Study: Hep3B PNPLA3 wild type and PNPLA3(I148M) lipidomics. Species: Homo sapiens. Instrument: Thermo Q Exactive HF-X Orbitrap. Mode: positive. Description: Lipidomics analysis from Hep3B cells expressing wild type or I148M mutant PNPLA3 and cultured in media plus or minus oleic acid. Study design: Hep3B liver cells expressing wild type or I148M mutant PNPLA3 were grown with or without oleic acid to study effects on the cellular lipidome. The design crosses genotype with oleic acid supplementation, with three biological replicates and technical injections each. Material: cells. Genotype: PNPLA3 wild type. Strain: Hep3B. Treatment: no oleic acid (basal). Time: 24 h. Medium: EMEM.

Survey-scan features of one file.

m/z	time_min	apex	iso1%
949.7251	19.32	2.8e6	71
958.7841	19.32	8.6e5	73
965.6976	19.32	7.6e5	89
991.7136	19.32	6.2e5	74
861.6951	19.32	5.7e5	-
1433.0204	19.33	3.8e6	-
1407.0050	19.33	1.5e6	77
1599.4407	19.33	1.5e6	140
1565.4108	19.33	7.1e5	97
1000.7994	19.33	6.7e5	-
862.7466	19.36	1.7e6	52
900.7630	19.36	1.4e6	-
589.5188	19.36	6.9e5	-
1415.9915	19.36	6.5e5	-
856.7383	19.37	6.0e6	59
925.7242	19.37	5.3e6	-
811.6777	19.37	5.2e6	60
1497.0508	19.37	3.6e6	94
746.6578	19.37	2.9e6	-
1434.0239	19.37	2.9e6	59
535.4712	19.37	2.3e6	42
941.6988	19.37	2.3e6	61
801.6363	19.37	1.9e6	45
827.6514	19.37	1.5e6	67
561.4870	19.37	1.5e6	54
234.0969	19.37	9.2e5	-
545.4557	19.37	8.4e5	55
1442.0068	19.37	7.7e5	-
962.8112	19.37	7.5e5	-
785.6623	19.39	5.4e6	55
1459.0359	19.39	5.0e6	89
950.7788	19.39	3.1e6	65
836.7300	19.39	1.8e6	53
495.4405	19.39	1.6e6	28
507.4401	19.39	1.5e6	43
937.7863	19.39	1.3e6	49
509.4565	19.39	1.3e6	27
214.3760	19.39	1.2e6	-
563.5026	19.39	1.1e6	-
290.2686	19.39	9.2e5	-
481.4249	19.39	9.0e5	-
595.4714	19.39	7.0e5	-
886.7852	19.39	6.2e5	-
947.9083	19.39	6.2e5	-
800.7160	19.39	5.9e5	-
915.6835	19.40	4.8e6	58
889.6670	19.40	3.0e6	69
924.7678	19.40	2.5e6	47
523.4716	19.40	1.9e6	48
419.3150	19.40	1.3e6	-
888.7642	19.40	1.0e6	61
623.5029	19.40	9.8e5	-
211.1325	19.40	6.7e5	-
823.7523	19.40	6.6e5	-
890.7758	19.40	5.8e5	-
804.7795	19.42	7.1e5	74
1683.4438	19.42	6.9e5	-
911.7666	19.43	2.4e6	58
759.6424	19.43	1.2e6	-
778.7642	19.43	1.2e6	51
743.6771	19.43	6.5e5	-
204.0976	19.45	6.4e5	-
533.4559	19.45	6.3e5	-
797.6601	19.46	2.0e6	-
1022.8159	19.46	1.7e6	101
951.7401	19.48	2.6e6	63
910.7760	19.48	2.1e6	-
967.7145	19.48	1.0e6	65
747.6624	19.48	8.8e5	-
996.8006	19.49	7.4e6	80
1565.4129	19.49	2.4e6	96
863.7095	19.49	1.7e6	54
1377.9785	19.49	1.1e6	-
1485.0504	19.49	1.0e6	100
1368.9906	19.49	9.6e5	88
1001.7556	19.49	9.6e5	-
853.6673	19.49	8.8e5	67
913.7252	19.49	8.0e5	56
369.3512	19.51	4.2e6	29
926.7281	19.51	3.3e6	-
837.6934	19.51	2.9e6	66
682.6137	19.51	1.8e6	-
976.7944	19.51	1.3e6	75
1548.3839	19.51	9.7e5	129
887.7085	19.51	9.7e5	58
709.6230	19.51	6.7e5	-
391.2835	19.51	5.8e5	-
1395.0056	19.52	4.9e6	79
970.7858	19.52	2.7e6	76
516.5133	19.52	8.9e5	-
968.9167	19.54	2.0e6	89
1404.9976	19.54	1.7e6	44
969.8360	19.54	1.6e6	-
951.8836	19.54	1.6e6	60
1426.9800	19.54	7.9e5	-
866.7790	19.54	7.6e5	-
931.9155	19.54	7.3e5	79
864.7621	19.54	7.2e5	50
1378.9806	19.54	7.1e5	-
760.6897	19.54	6.8e5	-
